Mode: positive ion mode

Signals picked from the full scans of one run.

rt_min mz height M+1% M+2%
10.58 619.133 1.6e4 26 -
10.58 166.106 1.6e4 - -
10.58 148.086 1.2e4 - -
10.58 713.443 9.5e3 - -
10.58 532.385 8.5e3 - -
10.58 463.220 7.1e3 - -
10.59 610.435 5.9e4 32 18
10.59 261.130 3.5e4 - -
10.59 355.070 2.8e4 30 19
10.59 631.112 1.9e4 - -
10.59 610.632 1.3e4 - -
10.59 576.410 1.1e4 - -
10.59 577.122 1.0e4 - -
10.59 308.025 8.5e3 - -
10.59 189.114 7.7e3 - -
10.59 620.436 7.1e3 - -
10.59 110.071 6.6e3 - -
10.59 578.128 6.2e3 - -
10.59 900.565 6.1e4 - -
10.59 230.141 5.6e4 - -
10.59 349.183 5.6e4 12 -
10.59 822.524 4.8e4 33 -
10.59 808.867 4.1e4 - -
10.59 305.158 3.4e4 - -
10.59 902.579 1.3e4 - -
10.59 309.086 9.2e3 - -
10.59 163.098 8.4e3 - -
10.59 904.591 7.5e3 - -
10.60 830.560 4.9e4 26 -
10.60 816.578 3.9e4 40 -
10.60 723.493 3.4e4 - -
10.60 826.560 2.8e4 - -
10.60 741.530 2.7e4 - -
10.60 858.590 2.2e4 - -
10.60 818.590 2.2e4 - -
10.60 856.578 2.0e4 - -
10.60 872.540 1.5e4 - -
10.60 437.233 1.5e4 - -
10.60 810.884 1.3e4 - -
10.60 784.865 1.2e4 - -
10.60 896.542 1.1e4 - -
10.60 859.611 6.9e3 - -
10.60 786.881 6.1e4 - -
10.60 239.966 5.7e4 - -
10.60 344.873 5.5e4 - -
10.60 844.530 4.9e4 33 -
10.60 778.551 4.4e4 - -
10.60 779.552 4.3e4 63 -
10.60 232.927 4.0e4 - -
10.60 742.564 3.6e4 - -
10.60 751.046 3.5e4 38 -
10.60 764.546 3.4e4 48 -
10.60 198.939 3.3e4 - -
10.60 791.559 3.1e4 - -
10.60 362.237 3.1e4 - -
10.60 793.070 2.8e4 41 -
10.60 793.559 2.7e4 - -
10.60 870.545 2.6e4 - -
10.60 392.279 2.6e4 - -
10.60 404.785 2.3e4 53 -
10.60 776.554 2.2e4 57 -
10.60 494.809 2.1e4 - -
10.60 735.581 1.9e4 - -
10.60 842.520 1.7e4 - -
10.60 346.257 1.4e4 - -
10.60 820.609 1.3e4 - -
10.60 797.512 1.3e4 - -
10.60 476.313 1.2e4 - -
10.60 773.059 1.2e4 - -
10.60 750.044 1.2e4 - -
10.60 544.335 1.1e4 - -
10.60 336.220 1.1e4 - -
10.60 868.537 1.1e4 - -
10.60 860.613 9.6e3 - -
10.60 223.987 9.3e3 - -
10.60 437.783 9.3e3 - -
10.60 489.754 9.2e3 - -
10.60 807.081 8.7e3 - -
10.60 894.545 8.4e3 - -
10.60 382.247 8.4e3 - -
10.60 478.768 8.2e3 - -
10.60 456.757 8.1e3 - -
10.60 829.534 7.7e3 - -
10.60 738.526 7.5e3 - -
10.60 804.052 7.2e3 - -
10.60 974.481 6.6e3 - -
10.60 784.063 6.4e3 - -
10.60 599.496 6.4e3 - -
10.61 506.358 6.7e4 25 -
10.61 184.073 6.6e4 - -
10.61 770.607 6.3e4 32 -
10.61 424.776 6.1e4 50 -
10.61 702.540 6.1e4 - -
10.61 392.779 5.8e4 14 -
10.61 745.592 5.1e4 - -
10.61 321.210 5.0e4 23 -
10.61 773.610 4.6e4 - -
10.61 813.680 4.2e4 - -
10.61 385.755 4.2e4 45 -
10.61 464.748 4.2e4 45 -
10.61 763.602 4.0e4 - -
10.61 319.195 3.6e4 16 -
10.61 731.600 3.4e4 - -
10.61 577.520 3.3e4 39 -
10.61 720.579 3.1e4 - -
10.61 405.785 2.5e4 - -
10.61 477.754 2.5e4 - -
10.61 410.764 2.5e4 48 -
10.61 381.740 2.4e4 - -
10.61 502.326 2.3e4 - -
10.61 364.258 2.2e4 - -
10.61 273.917 2.1e4 - -
10.61 339.220 1.9e4 - -
10.61 463.740 1.8e4 - -
10.61 729.583 1.7e4 64 -
10.61 390.767 1.6e4 - -
10.61 426.317 1.6e4 - -
10.61 380.265 1.5e4 - -
10.61 743.589 1.5e4 - -
10.61 361.273 1.4e4 - -
10.61 383.787 1.3e4 - -
10.61 331.842 1.3e4 - -
10.61 797.622 1.3e4 - -
10.61 716.555 1.2e4 - -
10.61 575.504 1.2e4 50 -
10.61 423.767 1.1e4 - -
10.61 426.795 1.1e4 - -
10.61 472.735 1.1e4 79 -
10.61 294.834 9.8e3 - -
10.61 218.911 9.5e3 - -
10.61 594.485 9.4e3 - -
10.61 700.526 8.8e3 - -
10.61 822.637 8.6e3 - -
10.61 548.406 8.5e3 - -
10.61 234.883 8.5e3 - -
10.61 532.375 8.0e3 - -
10.61 497.197 7.8e3 - -
10.61 417.292 7.4e3 74 -
10.61 457.762 7.2e3 - -
10.61 492.343 7.1e3 - -
10.61 583.503 6.7e3 - -
10.61 360.845 6.4e3 - -
10.61 230.889 5.7e4 - -
10.61 411.771 5.0e4 58 -
10.61 271.916 4.9e4 - -
10.61 603.534 4.2e4 38 24
10.61 706.535 4.1e4 37 -
10.61 577.514 3.2e4 - -
10.61 247.891 2.7e4 - -
10.61 627.533 1.9e4 44 -
10.61 242.913 1.4e4 - -
10.61 385.283 1.2e4 - -
10.61 343.789 1.2e4 - -
10.61 143.980 1.2e4 - -
10.61 394.752 1.1e4 - -
10.61 299.889 1.1e4 - -
10.61 248.897 1.1e4 - -
10.61 401.283 1.1e4 - -
10.61 408.776 1.0e4 - -
10.61 601.512 9.7e3 - -
10.61 335.166 9.5e3 - -
10.61 421.223 8.6e3 - -
10.61 422.230 7.8e3 - -
10.61 485.740 7.2e3 - -
10.61 701.547 6.9e3 - -
10.61 464.348 6.9e3 - -
10.61 717.574 6.5e3 - -
10.62 98.961 4.5e4 - -
10.62 100.956 1.9e4 - -
10.62 379.251 1.6e4 53 -
10.62 347.817 1.2e4 - -
10.62 625.514 6.8e3 - -
10.62 165.986 3.7e4 - -
10.62 163.990 2.5e4 - -
10.62 407.756 2.0e4 58 -
10.62 124.956 1.7e4 - -
10.62 167.986 9.4e3 - -
10.62 463.256 7.3e3 - -
10.62 265.900 6.8e3 - -
10.62 173.928 6.2e3 - -
10.63 96.961 5.7e4 - -
10.63 943.397 1.7e4 41 -
10.63 126.971 1.3e4 - -
10.63 138.994 1.0e4 - -
10.63 969.414 9.6e3 - -
10.63 971.425 7.9e3 - -
10.63 108.961 6.2e3 - -
10.63 172.957 5.0e4 - -
10.63 241.884 3.0e4 - -
10.63 225.911 2.6e4 18 -
10.63 174.954 2.5e4 - -
10.63 133.927 1.4e4 - -
10.63 163.098 1.0e4 - -
10.63 197.916 9.0e3 - -
10.63 176.953 7.1e3 - -
10.64 230.141 4.0e4 - -
10.64 131.930 3.1e4 - -
10.64 90.507 2.5e4 - -
10.64 247.167 2.0e4 - -
10.64 369.351 1.1e4 33 -
